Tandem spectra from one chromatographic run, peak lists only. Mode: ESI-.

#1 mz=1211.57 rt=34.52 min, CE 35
1080.37 [2] / 1079.35 [5] / 1050.44 [54] / 1049.34 [100] / 1047.47 [1]
1031.38 [2] / 918.40 [3] / 917.36 [8] / 888.29 [5] / 887.30 [11]
755.29 [2]

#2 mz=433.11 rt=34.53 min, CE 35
271.98 [13] / 271.00 [100]

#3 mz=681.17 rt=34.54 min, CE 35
638.18 [3] / 637.04 [100] / 635.09 [2] / 633.16 [1] / 433.07 [1]

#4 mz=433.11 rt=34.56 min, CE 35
271.98 [17] / 270.99 [100]

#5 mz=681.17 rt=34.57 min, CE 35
656.79 [1] / 638.08 [4] / 637.08 [100] / 634.94 [2] / 433.04 [1]

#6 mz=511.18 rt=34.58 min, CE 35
466.70 [100] / 464.84 [2] / 406.73 [1] / 348.93 [2] / 305.01 [2]
263.02 [13]

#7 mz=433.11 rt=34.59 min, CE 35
272.00 [14] / 271.02 [100]

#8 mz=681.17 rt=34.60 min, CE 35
638.01 [5] / 637.07 [100] / 635.15 [2]

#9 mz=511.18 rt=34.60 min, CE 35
466.73 [100] / 466.12 [10] / 464.96 [3] / 463.94 [2] / 348.90 [4]
322.97 [1] / 305.01 [2] / 263.09 [14]

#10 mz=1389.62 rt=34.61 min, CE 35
1370.35 [21] / 1369.48 [46] / 1368.54 [15] / 1367.63 [52] / 1350.27 [33]
1349.29 [40] / 1348.42 [100] / 1343.22 [15] / 1257.11 [30] / 1255.34 [17]
1228.01 [23] / 1227.24 [34] / 1226.37 [66] / 1225.33 [99]

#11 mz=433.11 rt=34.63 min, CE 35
272.00 [13] / 271.01 [100]

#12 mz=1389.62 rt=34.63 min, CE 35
1370.52 [24] / 1369.41 [55] / 1368.47 [26] / 1367.30 [53] / 1351.26 [18]
1350.40 [61] / 1349.44 [48] / 1348.40 [100] / 1257.44 [21] / 1255.27 [14]
1227.43 [48] / 1226.46 [35] / 1225.40 [79] / 1063.40 [15]

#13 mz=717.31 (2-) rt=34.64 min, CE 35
1344.38 [30] / 1343.31 [79] / 1341.33 [3] / 1325.42 [2] / 699.06 [2]
694.26 [100] / 693.52 [12] / 692.43 [3] / 673.16 [3] / 671.92 [18]
671.20 [61] / 662.15 [4] / 649.09 [2] / 552.96 [3]

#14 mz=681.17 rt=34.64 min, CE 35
657.31 [1] / 653.34 [1] / 638.16 [3] / 637.02 [100] / 635.06 [1]
633.88 [1] / 633.07 [1] / 433.20 [1]

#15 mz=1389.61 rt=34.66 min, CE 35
1370.52 [20] / 1369.43 [41] / 1368.41 [48] / 1367.34 [78] / 1350.40 [39]
1349.38 [50] / 1348.45 [100] / 1257.54 [17] / 1255.40 [11] / 1227.47 [30]
1226.40 [25] / 1225.37 [49] / 1224.42 [12] / 933.30 [11]

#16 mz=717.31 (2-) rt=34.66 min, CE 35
1344.35 [20] / 1343.39 [100] / 1341.51 [2] / 1211.38 [2] / 694.78 [11]
694.06 [91] / 693.17 [12] / 692.09 [5] / 671.81 [14] / 671.18 [59]
670.52 [5] / 669.03 [3] / 662.36 [4] / 553.13 [3]

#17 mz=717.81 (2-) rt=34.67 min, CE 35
1345.47 [13] / 1344.37 [30] / 1343.33 [57] / 695.15 [10] / 694.25 [100]
693.14 [3] / 672.24 [9] / 671.37 [59] / 670.66 [4] / 662.62 [3]

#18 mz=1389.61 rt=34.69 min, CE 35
1370.51 [19] / 1369.51 [60] / 1368.41 [50] / 1367.43 [100] / 1350.34 [35]
1349.42 [40] / 1348.34 [59] / 1257.58 [14] / 1228.30 [14] / 1227.32 [29]
1226.39 [23] / 1225.34 [36] / 1224.27 [20] / 933.38 [15]

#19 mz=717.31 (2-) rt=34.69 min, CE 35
1344.39 [30] / 1343.40 [77] / 1211.44 [1] / 1181.61 [1] / 695.34 [3]
694.24 [100] / 692.97 [3] / 673.02 [1] / 671.93 [15] / 671.16 [51]
662.16 [4]

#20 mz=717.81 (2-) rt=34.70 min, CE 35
1345.58 [10] / 1344.41 [34] / 1343.40 [62] / 694.38 [100] / 693.23 [2]
672.27 [6] / 671.38 [54] / 662.91 [1]

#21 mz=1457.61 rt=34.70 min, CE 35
1409.11 [3] / 1367.43 [4] / 1366.23 [8] / 1365.29 [8] / 1344.43 [6]
1343.39 [100] / 1236.58 [4] / 1235.45 [7] / 1234.28 [4] / 1233.38 [7]
1214.35 [5] / 1213.42 [6] / 1212.47 [3] / 1211.41 [9]

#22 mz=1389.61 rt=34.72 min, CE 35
1370.53 [35] / 1369.43 [75] / 1368.48 [100] / 1367.38 [88] / 1350.46 [34]
1349.61 [26] / 1348.37 [63] / 1255.46 [22] / 1228.48 [19] / 1227.40 [33]
1226.44 [36] / 1225.28 [43] / 1224.27 [24] / 932.28 [13]

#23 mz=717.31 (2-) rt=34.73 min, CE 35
1347.35 [1] / 1344.35 [45] / 1343.34 [92] / 1326.17 [1] / 887.47 [2]
694.63 [32] / 694.00 [100] / 685.10 [2] / 672.34 [3] / 671.32 [100]
662.40 [5] / 657.30 [1]

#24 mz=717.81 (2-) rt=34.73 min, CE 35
1345.43 [18] / 1344.42 [41] / 1343.33 [64] / 1325.34 [1] / 1211.44 [1]
1049.21 [1] / 695.20 [17] / 694.25 [100] / 671.98 [24] / 671.23 [50]
662.40 [2]

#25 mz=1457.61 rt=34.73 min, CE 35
1413.24 [5] / 1410.28 [4] / 1367.57 [5] / 1366.29 [4] / 1365.59 [4]
1345.53 [4] / 1344.39 [8] / 1343.31 [100] / 1235.52 [10] / 1234.50 [8]
1233.41 [4] / 1213.48 [7] / 1212.40 [10] / 1211.29 [11]

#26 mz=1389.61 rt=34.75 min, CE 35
1370.43 [31] / 1369.44 [85] / 1368.40 [68] / 1367.33 [100] / 1351.50 [14]
1350.51 [29] / 1349.45 [28] / 1348.38 [83] / 1227.41 [37] / 1226.40 [18]
1225.43 [26] / 1224.35 [18] / 933.48 [18] / 931.44 [25]

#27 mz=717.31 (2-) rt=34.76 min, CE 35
1344.41 [19] / 1343.39 [99] / 1325.57 [1] / 1211.38 [1] / 695.21 [2]
694.18 [100] / 693.07 [2] / 692.18 [2] / 673.17 [1] / 671.81 [14]
671.15 [61] / 662.44 [4] / 649.40 [1] / 553.07 [2]

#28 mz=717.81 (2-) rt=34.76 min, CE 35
1345.48 [29] / 1344.39 [52] / 1343.41 [90] / 1181.47 [2] / 694.86 [73]
694.05 [100] / 672.29 [17] / 671.39 [78] / 662.31 [5]

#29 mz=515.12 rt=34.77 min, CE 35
433.14 [2] / 354.10 [15] / 352.96 [100] / 335.09 [5] / 316.97 [8]
300.00 [2] / 299.04 [11] / 255.03 [5] / 204.06 [1] / 203.05 [9]
179.07 [3] / 175.03 [2] / 173.05 [4]

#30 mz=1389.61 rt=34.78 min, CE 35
1370.52 [35] / 1369.36 [80] / 1368.30 [39] / 1367.36 [66] / 1350.37 [31]
1349.48 [26] / 1348.45 [100] / 1257.46 [15] / 1228.42 [23] / 1227.34 [30]
1226.38 [15] / 1225.34 [17] / 1224.30 [12] / 933.40 [16]

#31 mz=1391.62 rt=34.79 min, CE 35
1372.30 [13] / 1371.45 [31] / 1370.43 [69] / 1369.43 [100] / 1368.47 [79]
1343.43 [16] / 1258.49 [10] / 1256.69 [22] / 1229.42 [28] / 1228.42 [29]
1227.40 [42] / 1226.77 [17] / 1065.49 [26] / 933.22 [16]

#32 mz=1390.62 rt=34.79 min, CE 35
1371.54 [22] / 1370.44 [59] / 1369.45 [100] / 1368.34 [53] / 1367.36 [75]
1350.68 [13] / 1349.40 [36] / 1344.69 [17] / 1258.46 [16] / 1255.36 [17]
1228.55 [23] / 1227.58 [53] / 1226.90 [39] / 1225.46 [15]

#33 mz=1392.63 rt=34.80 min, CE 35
1372.45 [16] / 1371.53 [45] / 1370.50 [56] / 1369.46 [100] / 1354.54 [17]
1346.47 [20] / 1343.49 [20] / 1259.47 [13] / 1257.33 [18] / 1229.22 [17]
1228.26 [46] / 1227.26 [49] / 1211.25 [13] / 933.24 [13]

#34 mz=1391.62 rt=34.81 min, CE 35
1371.47 [33] / 1370.34 [77] / 1369.41 [100] / 1368.33 [39] / 1355.19 [12]
1353.85 [7] / 1350.32 [12] / 1346.95 [9] / 1345.15 [8] / 1228.47 [34]
1227.35 [40] / 1226.53 [10] / 933.46 [10] / 932.80 [8]

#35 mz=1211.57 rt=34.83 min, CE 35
1080.39 [3] / 1079.34 [4] / 1050.43 [65] / 1049.42 [100] / 1032.42 [2]
1031.24 [3] / 918.33 [5] / 917.30 [7] / 888.40 [4] / 887.34 [10]
870.42 [2] / 869.38 [3] / 755.25 [1] / 737.31 [3]

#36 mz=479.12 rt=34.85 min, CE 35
461.14 [4] / 435.20 [20] / 433.98 [2] / 433.07 [100] / 432.11 [4]
431.17 [1] / 389.22 [1] / 387.91 [5] / 359.16 [2] / 318.16 [2]
317.05 [16] / 299.17 [3] / 291.05 [3] / 254.99 [1]

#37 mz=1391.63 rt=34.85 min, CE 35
1371.47 [34] / 1370.42 [61] / 1369.40 [100] / 1368.39 [20] / 1355.33 [15]
1354.35 [30] / 1353.48 [19] / 1345.58 [18] / 1257.30 [20] / 1228.51 [19]
1227.43 [33] / 1226.70 [12] / 1213.67 [13] / 1065.31 [24]

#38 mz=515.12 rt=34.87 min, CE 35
471.00 [1] / 433.21 [1] / 354.09 [18] / 353.01 [100] / 334.96 [6]
316.98 [8] / 300.12 [3] / 298.90 [16] / 255.13 [6] / 204.08 [2]
202.98 [11] / 179.09 [3] / 175.06 [2] / 172.98 [5]

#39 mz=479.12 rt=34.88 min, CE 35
461.16 [4] / 435.18 [28] / 434.00 [2] / 433.08 [100] / 432.12 [6]
431.32 [2] / 420.52 [1] / 388.02 [6] / 359.18 [2] / 318.25 [3]
317.11 [27] / 315.08 [1] / 299.06 [5] / 290.95 [4]

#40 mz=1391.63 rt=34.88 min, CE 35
1371.27 [21] / 1370.40 [44] / 1369.34 [100] / 1355.75 [10] / 1354.40 [13]
1353.42 [25] / 1343.91 [10] / 1257.47 [10] / 1256.51 [11] / 1229.42 [11]
1228.32 [25] / 1227.32 [36] / 1065.32 [27] / 433.22 [8]

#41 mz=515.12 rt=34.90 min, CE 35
433.11 [1] / 354.00 [16] / 352.99 [100] / 336.06 [1] / 334.98 [5]
316.96 [8] / 300.09 [2] / 299.11 [14] / 255.09 [5] / 204.04 [1]
202.97 [11] / 179.06 [2] / 174.96 [2] / 173.00 [5]

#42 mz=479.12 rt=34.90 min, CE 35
461.23 [3] / 435.18 [14] / 433.05 [100] / 431.93 [3] / 388.16 [3]
359.29 [1] / 318.19 [1] / 317.14 [14] / 299.21 [2] / 291.11 [3]

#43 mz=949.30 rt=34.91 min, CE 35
932.18 [22] / 931.10 [41] / 890.08 [23] / 889.10 [61] / 888.04 [17]
887.04 [55] / 807.16 [8] / 726.08 [30] / 725.04 [100] / 708.21 [30]
707.11 [95] / 663.09 [21] / 514.97 [13] / 285.10 [16]

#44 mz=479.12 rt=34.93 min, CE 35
461.08 [1] / 435.09 [4] / 433.05 [100] / 431.95 [1] / 388.06 [2]
317.22 [7] / 299.18 [2] / 290.99 [1]

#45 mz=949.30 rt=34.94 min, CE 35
932.21 [16] / 931.11 [37] / 890.22 [18] / 889.15 [55] / 888.14 [20]
887.14 [39] / 807.04 [9] / 726.17 [34] / 725.14 [100] / 708.16 [30]
707.06 [78] / 663.21 [17] / 514.99 [11] / 285.06 [14]

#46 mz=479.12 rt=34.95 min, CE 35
462.13 [1] / 461.12 [4] / 459.00 [2] / 435.20 [7] / 433.04 [100]
432.10 [5] / 420.88 [1] / 388.01 [5] / 318.17 [1] / 317.16 [13]
315.20 [2] / 299.18 [2] / 291.01 [3]

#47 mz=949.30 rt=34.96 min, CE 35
932.11 [17] / 931.12 [49] / 890.15 [29] / 889.14 [67] / 888.13 [24]
887.14 [52] / 807.02 [10] / 726.09 [28] / 725.12 [100] / 708.14 [36]
707.07 [93] / 663.15 [27] / 515.15 [8] / 285.03 [14]

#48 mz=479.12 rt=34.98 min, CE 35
461.15 [3] / 435.20 [4] / 433.10 [100] / 431.99 [4] / 387.97 [4]
357.95 [1] / 318.25 [1] / 317.21 [10] / 315.32 [1] / 299.24 [2]
290.99 [4]

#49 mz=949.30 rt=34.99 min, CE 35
932.17 [16] / 931.15 [36] / 890.11 [21] / 889.13 [43] / 888.25 [25]
887.11 [44] / 807.12 [9] / 726.18 [27] / 725.08 [100] / 708.16 [26]
707.09 [82] / 663.15 [19] / 515.03 [7] / 285.02 [17]

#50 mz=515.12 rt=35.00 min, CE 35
433.08 [1] / 354.06 [15] / 352.99 [100] / 334.96 [5] / 318.02 [1]
317.04 [7] / 300.00 [2] / 299.00 [12] / 255.09 [5] / 203.01 [10]
178.99 [2] / 175.01 [2] / 173.04 [3]

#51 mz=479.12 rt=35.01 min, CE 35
461.24 [1] / 435.21 [5] / 434.10 [1] / 433.03 [100] / 431.88 [4]
389.11 [1] / 388.09 [5] / 317.13 [7] / 315.22 [2] / 299.25 [1]
290.95 [4] / 271.02 [2]

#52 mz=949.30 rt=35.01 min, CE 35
932.22 [19] / 931.07 [42] / 890.23 [25] / 889.14 [59] / 888.21 [24]
887.18 [61] / 807.17 [12] / 726.07 [31] / 725.12 [100] / 708.21 [28]
707.07 [88] / 663.14 [24] / 514.95 [6] / 285.03 [14]

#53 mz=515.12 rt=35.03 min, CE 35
433.11 [1] / 354.08 [17] / 352.99 [100] / 335.07 [6] / 318.06 [1]
317.08 [7] / 300.02 [2] / 298.93 [13] / 255.14 [5] / 203.94 [1]
202.93 [14] / 179.04 [2] / 175.04 [2] / 173.06 [5]

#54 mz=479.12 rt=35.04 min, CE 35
461.15 [2] / 435.15 [4] / 433.96 [2] / 433.09 [100] / 431.91 [7]
420.85 [2] / 409.90 [1] / 388.91 [2] / 388.01 [9] / 317.13 [6]
315.21 [2] / 299.17 [1] / 290.90 [5] / 271.06 [1]

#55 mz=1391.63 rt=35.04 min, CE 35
1371.34 [43] / 1370.41 [43] / 1369.37 [100] / 1368.52 [20] / 1345.39 [22]
1298.65 [24] / 1259.56 [29] / 1257.44 [71] / 1256.20 [26] / 1229.53 [24]
1228.67 [37] / 1227.55 [61] / 1226.48 [35] / 1095.90 [22]

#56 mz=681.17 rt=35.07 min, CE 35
638.09 [4] / 637.03 [100]

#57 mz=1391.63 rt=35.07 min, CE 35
1370.36 [76] / 1369.34 [61] / 1358.73 [43] / 1347.49 [41] / 1344.66 [36]
1343.73 [39] / 1298.50 [50] / 1257.35 [50] / 1256.52 [37] / 1229.45 [61]
1228.48 [49] / 1227.52 [100] / 1226.66 [57] / 1065.35 [44]

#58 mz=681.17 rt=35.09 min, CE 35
638.09 [9] / 637.01 [100]

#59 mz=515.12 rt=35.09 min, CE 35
354.08 [16] / 353.02 [100] / 336.06 [1] / 335.06 [5] / 318.05 [1]
316.99 [7] / 300.03 [2] / 298.97 [13] / 255.06 [6] / 203.09 [11]
179.01 [4] / 175.00 [2] / 173.03 [4]

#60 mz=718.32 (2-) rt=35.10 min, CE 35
1346.49 [21] / 1345.41 [35] / 1344.66 [8] / 1343.44 [2] / 696.15 [2]
695.32 [100] / 694.67 [20] / 675.13 [2] / 674.17 [2] / 672.45 [44]
671.29 [6] / 649.13 [1] / 597.16 [2]

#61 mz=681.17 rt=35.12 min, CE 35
638.02 [7] / 637.08 [100]

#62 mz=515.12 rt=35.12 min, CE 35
470.88 [1] / 354.03 [17] / 352.97 [100] / 335.02 [4] / 317.99 [2]
316.90 [9] / 300.04 [2] / 298.94 [11] / 255.04 [4] / 204.12 [2]
203.11 [11] / 179.00 [2] / 174.99 [1] / 173.05 [3]

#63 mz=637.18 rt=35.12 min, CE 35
618.94 [2] / 595.14 [2] / 590.12 [1] / 577.09 [2] / 517.09 [2]
313.11 [2] / 272.00 [13] / 271.00 [100]

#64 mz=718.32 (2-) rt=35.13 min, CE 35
1346.57 [12] / 1345.49 [44] / 1344.62 [7] / 1343.32 [9] / 1183.20 [1]
695.22 [100] / 694.19 [17] / 675.19 [3] / 674.05 [3] / 672.33 [53]
671.04 [8] / 649.50 [1] / 595.03 [2] / 578.02 [1]

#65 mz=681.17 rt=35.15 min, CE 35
638.09 [5] / 637.00 [100]

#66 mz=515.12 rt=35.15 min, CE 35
471.02 [2] / 354.02 [15] / 353.00 [100] / 335.04 [5] / 318.00 [1]
316.97 [8] / 300.13 [1] / 299.09 [12] / 255.02 [4] / 203.98 [1]
202.96 [11] / 178.99 [4] / 175.03 [1] / 173.03 [3]

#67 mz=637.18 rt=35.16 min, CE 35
595.13 [3] / 591.04 [1] / 577.09 [4] / 517.02 [3] / 473.14 [1]
313.06 [1] / 294.98 [1] / 271.98 [13] / 270.98 [100]

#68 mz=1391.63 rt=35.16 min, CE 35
1372.46 [23] / 1369.37 [85] / 1347.23 [21] / 1343.76 [46] / 1270.63 [30]
1258.48 [53] / 1257.59 [53] / 1256.69 [23] / 1255.58 [20] / 1229.45 [46]
1228.39 [34] / 1227.28 [100] / 1226.32 [26] / 1165.86 [26]

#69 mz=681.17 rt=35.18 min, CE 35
638.17 [7] / 637.02 [100]

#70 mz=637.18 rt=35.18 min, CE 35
619.06 [1] / 595.06 [2] / 577.04 [4] / 516.99 [2] / 313.04 [2]
294.97 [1] / 271.96 [13] / 270.96 [100]

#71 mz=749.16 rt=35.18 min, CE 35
723.95 [2] / 705.01 [4] / 704.06 [4] / 702.80 [100] / 701.03 [2]
668.05 [3] / 660.99 [2] / 659.18 [1] / 637.31 [1] / 636.14 [2]
627.03 [1] / 587.06 [3] / 433.03 [2]

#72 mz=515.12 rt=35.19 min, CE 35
470.72 [2] / 446.35 [1] / 354.00 [12] / 352.99 [100] / 335.06 [5]
317.01 [9] / 300.13 [2] / 299.03 [12] / 254.98 [5] / 203.97 [1]
202.94 [11] / 178.93 [2] / 175.02 [1] / 173.08 [4]

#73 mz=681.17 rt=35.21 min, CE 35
638.02 [6] / 637.02 [100]

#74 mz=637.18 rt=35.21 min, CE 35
595.10 [2] / 577.12 [2] / 517.02 [2] / 312.99 [2] / 295.19 [1]
272.06 [11] / 270.97 [100]

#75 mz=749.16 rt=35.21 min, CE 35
724.31 [3] / 705.06 [6] / 703.96 [3] / 702.90 [100] / 701.19 [2]
668.19 [1] / 661.15 [2] / 659.01 [3] / 637.23 [1] / 627.16 [2]
587.11 [3] / 433.15 [3] / 271.12 [1]

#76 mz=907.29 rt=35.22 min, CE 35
861.27 [1] / 743.05 [2] / 742.09 [33] / 741.11 [100] / 724.10 [9]
723.04 [29] / 609.03 [2] / 592.19 [1] / 591.22 [2] / 301.04 [1]
299.92 [2]

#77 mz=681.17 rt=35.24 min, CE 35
638.09 [5] / 636.99 [100]

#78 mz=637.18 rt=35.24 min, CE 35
618.98 [2] / 595.03 [2] / 577.17 [2] / 517.05 [2] / 313.03 [2]
295.17 [1] / 272.08 [12] / 270.99 [100]

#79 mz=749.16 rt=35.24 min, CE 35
724.48 [2] / 704.93 [4] / 704.03 [2] / 702.83 [100] / 700.95 [1]
661.04 [1] / 659.12 [2] / 587.14 [3] / 433.13 [2]

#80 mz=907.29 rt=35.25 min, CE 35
861.09 [1] / 742.07 [30] / 741.08 [100] / 724.14 [9] / 723.07 [31]
609.03 [2] / 591.04 [2] / 301.02 [2] / 300.07 [2]

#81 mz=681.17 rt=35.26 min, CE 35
638.17 [5] / 637.04 [100]

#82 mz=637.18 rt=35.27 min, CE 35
619.17 [1] / 595.00 [2] / 577.09 [2] / 517.11 [2] / 313.02 [2]
295.04 [1] / 271.96 [12] / 271.03 [100]

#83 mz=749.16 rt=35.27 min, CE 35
724.91 [1] / 705.12 [2] / 704.41 [2] / 702.90 [100] / 701.21 [2]
668.35 [1] / 660.97 [1] / 659.03 [2] / 627.15 [2] / 587.09 [2]
433.10 [3] / 271.08 [1]

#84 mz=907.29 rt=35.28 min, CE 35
742.09 [31] / 741.10 [100] / 724.08 [9] / 723.06 [36] / 609.19 [2]
591.04 [2] / 301.12 [2] / 300.03 [3]

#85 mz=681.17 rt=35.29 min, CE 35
638.00 [5] / 637.04 [100]

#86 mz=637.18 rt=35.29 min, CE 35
618.82 [1] / 595.07 [1] / 576.96 [3] / 517.05 [2] / 313.04 [2]
295.04 [1] / 272.07 [12] / 270.99 [100]

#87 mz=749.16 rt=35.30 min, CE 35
704.92 [4] / 702.85 [100] / 668.43 [1] / 659.09 [2] / 587.19 [1]
433.18 [1]

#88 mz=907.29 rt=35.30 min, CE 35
742.08 [32] / 741.12 [100] / 724.04 [11] / 723.02 [34] / 609.07 [2]
591.13 [2] / 301.14 [1] / 300.00 [2]

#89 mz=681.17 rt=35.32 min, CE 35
638.11 [6] / 636.98 [100]

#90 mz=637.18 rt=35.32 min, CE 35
595.06 [1] / 577.04 [2] / 516.93 [2] / 312.92 [1] / 272.10 [11]
271.00 [100]

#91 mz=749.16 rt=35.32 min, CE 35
705.02 [2] / 704.22 [1] / 702.84 [100] / 668.23 [1] / 658.93 [2]
433.03 [1]

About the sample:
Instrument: Thermo Scientific LTQ FT
